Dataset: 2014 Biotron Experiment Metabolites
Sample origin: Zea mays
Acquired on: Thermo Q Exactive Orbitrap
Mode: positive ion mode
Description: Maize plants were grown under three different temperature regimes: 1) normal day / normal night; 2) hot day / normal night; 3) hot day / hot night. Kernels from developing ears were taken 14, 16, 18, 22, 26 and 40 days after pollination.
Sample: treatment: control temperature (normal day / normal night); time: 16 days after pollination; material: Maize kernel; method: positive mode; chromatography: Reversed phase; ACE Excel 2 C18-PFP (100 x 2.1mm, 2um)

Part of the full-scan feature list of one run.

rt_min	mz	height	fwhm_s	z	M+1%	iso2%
16.85	628.1925	9.2e4	5	1	56	43
16.85	123.0559	5.5e4	6	-	-	-
16.85	80.9486	5.5e4	20	-	-	-
16.86	812.6185	2.9e5	123	-	-	-
16.86	83.0411	2.7e5	18	-	-	-
16.86	102.0687	1.5e5	26	-	-	-
16.86	106.0403	1.1e5	22	-	-	-
16.88	740.5239	6.6e5	14	1	45	12
16.88	782.5653	5.6e5	33	-	-	-
16.88	789.6192	4.5e5	124	1	25	-
16.88	83.0825	2.0e5	12	-	-	-
16.88	72.0816	1.7e5	27	-	-	-
16.88	762.5070	9.7e4	11	-	-	-
16.88	813.6843	9.3e4	54	-	-	-
16.88	145.9854	7.6e4	161	-	-	-
16.88	90.5071	6.8e4	4	-	-	-
16.88	85.0677	6.4e4	19	-	-	-
16.88	771.6122	5.2e4	11	-	-	-
16.89	83.0808	2.8e5	24	-	-	-
16.89	744.5952	2.2e5	148	-	-	-
16.89	166.1088	1.4e5	43	-	-	-
16.89	137.1073	1.3e5	73	-	-	-
16.89	629.5163	1.2e5	24	-	-	-
16.89	759.5684	1.1e5	15	-	-	-
16.89	734.5678	8.0e4	126	-	-	-
16.89	836.6130	8.0e4	41	-	-	-
16.89	226.0120	7.7e4	184	-	-	-
16.89	102.1283	7.0e4	34	-	-	-
16.89	747.6082	6.2e4	111	-	-	-
16.89	802.5396	5.9e4	25	-	-	-
16.89	718.5380	5.4e4	14	-	-	-
16.90	212.1179	2.3e5	126	1	17	-
16.90	172.1528	5.6e4	21	-	-	-
16.90	216.9231	4.9e4	9	-	-	-
16.90	798.5971	4.8e4	7	-	-	-
16.91	395.3683	1.8e5	20	1	34	-
16.91	876.5739	1.4e5	40	-	-	-
16.91	122.0968	8.9e4	27	-	-	-
16.91	102.0917	6.4e4	50	-	-	-
16.91	153.1026	5.3e4	13	-	-	-
16.91	217.1052	5.3e4	19	-	-	-
16.91	225.1346	5.1e4	18	-	-	-
16.92	760.5814	4.8e5	125	-	-	-
16.92	132.0034	3.1e5	23	-	-	-
16.92	844.6574	2.8e5	30	1	51	-
16.92	814.6311	2.7e5	124	-	-	-
16.92	102.0666	2.2e5	22	-	-	-
16.92	816.6421	9.1e4	83	-	-	-
16.92	756.5529	8.3e4	22	-	-	-
16.92	333.1045	6.3e4	30	-	-	-
16.92	158.0965	5.5e4	17	-	-	-
16.92	128.1074	5.0e4	11	-	-	-
16.94	780.5536	3.3e5	37	-	-	-
16.94	511.3449	2.6e5	7	1	32	6
16.94	226.9521	2.4e5	52	-	-	-
16.94	651.4993	1.0e5	27	1	52	-
16.94	770.6094	9.1e4	27	-	-	-
16.94	140.1072	7.4e4	34	-	-	-
16.94	119.0898	7.1e4	38	-	-	-
16.94	233.1506	5.9e4	27	-	-	-
16.94	824.5581	5.8e4	11	-	-	-
16.95	489.3606	4.1e5	7	1	31	8
16.95	83.0415	2.9e5	7	-	-	-
16.95	82.0272	1.4e5	34	-	-	-
16.95	108.0813	1.1e5	22	-	-	-
16.95	141.1022	8.8e4	33	-	-	-
16.95	81.5212	7.7e4	7	-	-	-
16.95	805.5566	6.7e4	22	1	49	-
16.95	294.9395	5.3e4	7	-	-	-
16.95	165.1024	5.1e4	6	-	-	-
16.96	74.0972	2.3e5	29	-	-	-
16.96	811.5978	1.4e5	106	-	-	-
16.96	164.1187	1.0e5	49	-	-	-
16.96	139.0867	7.3e4	40	-	-	-
16.96	798.0956	7.1e4	49	-	-	-
16.96	168.1133	6.4e4	52	-	-	-
16.96	757.5561	5.1e4	4	-	-	-
16.97	547.4159	1.4e5	6	1	34	-
16.97	112.1123	1.1e5	34	-	-	-
16.97	162.1027	7.9e4	31	-	-	-
16.97	103.0753	7.3e4	15	-	-	-
16.97	240.2319	6.4e4	35	-	-	-
16.97	100.0765	5.9e4	104	-	-	-
16.97	141.0718	5.7e4	9	-	-	-
16.97	195.1233	5.0e4	24	-	-	-
16.99	106.0461	5.8e5	23	-	-	-
16.99	158.9645	1.6e5	30	-	-	-
16.99	100.1125	9.4e4	70	-	-	-
16.99	801.6209	6.7e4	9	-	-	-
16.99	133.5303	5.1e4	4	-	-	-
17.01	88.0763	6.3e5	21	-	-	-
17.01	76.0401	6.3e5	3	-	-	-
17.01	101.0350	6.0e5	3	-	-	-
17.01	86.0608	5.6e5	3	-	-	-
17.01	129.0661	5.4e5	2	-	-	-
17.01	119.0817	4.9e5	3	-	-	-
17.01	154.0976	4.7e5	3	-	-	-
17.01	127.0867	3.6e5	3	-	-	-
17.01	139.0978	3.1e5	2	-	-	-
17.01	150.1026	2.5e5	14	-	-	-
17.01	125.1077	1.9e5	21	-	-	-
17.01	154.1330	1.5e5	3	-	-	-
17.01	204.1238	1.2e5	6	-	-	-
17.01	164.0943	8.5e4	9	-	-	-
17.01	127.0507	6.2e4	9	-	-	-
17.02	100.0637	6.4e5	5	-	-	-
17.02	160.0748	4.4e5	7	-	-	-
17.02	181.1084	3.3e5	4	-	-	-
17.02	124.0510	3.1e5	5	-	-	-
17.02	178.0856	2.8e5	6	-	-	-
17.02	162.0909	2.4e5	4	-	-	-
17.02	139.0742	2.2e5	5	-	-	-
17.02	177.0775	2.1e5	7	-	-	-
17.02	114.0790	1.5e5	3	-	-	-
17.02	188.0930	1.3e5	8	-	-	-
17.02	118.0500	9.0e4	3	-	-	-
17.03	72.0451	5.3e5	6	-	-	-
17.03	84.0451	4.7e5	7	-	-	-
17.03	97.0530	2.7e5	3	-	-	-
17.03	169.0846	2.0e5	3	-	-	-
17.03	233.1269	1.6e5	4	-	-	-
17.03	72.0689	1.3e5	3	-	-	-
17.03	146.0716	1.0e5	10	-	-	-
17.03	164.0819	9.4e4	4	-	-	-
17.03	114.0552	5.9e4	5	-	-	-
17.04	215.1162	5.0e5	6	-	-	-
17.04	194.1167	4.8e5	4	-	-	-
17.04	136.0504	4.7e5	4	-	-	-
17.04	141.0661	2.3e5	6	-	-	-
17.04	80.0501	2.2e5	7	-	-	-
17.04	164.1062	1.8e5	3	-	-	-
17.04	71.0611	1.1e5	4	-	-	-
17.04	232.1189	6.4e4	5	-	-	-
17.04	187.0979	6.4e4	11	-	-	-
17.05	109.0640	4.6e5	6	-	-	-
17.05	189.1138	4.5e5	6	-	-	-
17.05	200.0933	3.4e5	5	-	-	-
17.05	191.0933	3.4e5	6	-	-	-
17.05	166.0860	2.4e5	5	-	-	-
17.05	161.0946	2.0e5	4	-	-	-
17.05	225.0989	1.8e5	5	-	-	-
17.05	150.0903	1.8e5	4	-	-	-
17.05	100.0528	1.7e5	5	-	-	-
17.05	115.0757	9.9e4	10	-	-	-
17.05	127.0638	5.3e4	6	-	-	-
17.06	82.0425	2.0e5	8	-	-	-
17.06	248.1146	1.4e5	6	-	-	-
17.06	175.0869	1.2e5	6	-	-	-
17.06	214.1082	7.1e4	11	-	-	-
17.06	97.0720	6.3e4	6	-	-	-
17.06	157.1225	5.6e4	8	-	-	-
17.08	137.0947	2.0e5	14	-	-	-
17.09	177.1022	4.3e5	10	-	-	-
17.09	122.0479	1.9e5	8	-	-	-
17.09	108.0402	1.8e5	3	-	-	-
17.09	180.0892	1.4e5	9	-	-	-
17.09	134.0609	1.0e5	7	-	-	-
17.09	154.0866	9.3e4	8	-	-	-
17.09	137.0586	8.4e4	6	-	-	-
17.11	153.1277	2.6e5	13	-	-	-
17.11	166.0613	1.8e5	10	-	-	-
17.11	199.0853	1.7e5	7	-	-	-
17.11	168.0900	1.7e5	8	-	-	-
17.11	216.1245	6.9e4	6	-	-	-
17.11	107.0315	6.7e4	4	-	-	-
17.12	106.0404	2.0e5	9	-	-	-
17.13	95.0862	1.7e5	12	-	-	-
17.13	120.0682	1.4e5	7	-	-	-
17.13	176.1669	1.4e5	8	-	-	-
17.13	176.0408	1.4e5	5	-	-	-
17.14	166.1084	1.9e5	11	-	-	-
17.14	218.1160	9.7e4	5	-	-	-
17.15	135.1190	1.9e5	5	-	-	-
17.15	127.1124	8.2e4	12	-	-	-
17.15	175.0601	5.9e4	6	-	-	-
17.16	144.0653	1.7e5	14	-	-	-
17.16	113.0966	1.5e5	9	-	-	-
17.16	207.0880	1.3e5	14	-	-	-
17.16	109.1014	1.3e5	13	-	-	-
17.18	97.0642	1.6e5	9	-	-	-
17.18	125.0860	7.6e4	10	-	-	-
17.18	153.0773	7.4e4	8	-	-	-
17.19	150.0662	5.5e5	9	-	-	-
17.20	141.1276	6.3e4	6	-	-	-
17.21	126.0429	8.6e4	6	-	-	-
17.21	107.0329	6.6e4	7	-	-	-
17.24	161.0311	1.1e5	4	-	-	-
17.25	149.1311	1.6e5	8	-	-	-
17.25	161.1347	1.4e5	12	-	-	-
17.25	107.0904	6.6e4	6	-	-	-
17.32	149.0355	1.6e5	10	-	-	-
17.33	71.0373	6.3e5	12	-	-	-
17.33	161.0275	1.4e5	7	-	-	-
17.38	163.0825	5.2e4	15	-	-	-
17.39	99.0558	2.2e5	6	-	-	-
17.42	161.0312	9.2e4	5	-	-	-
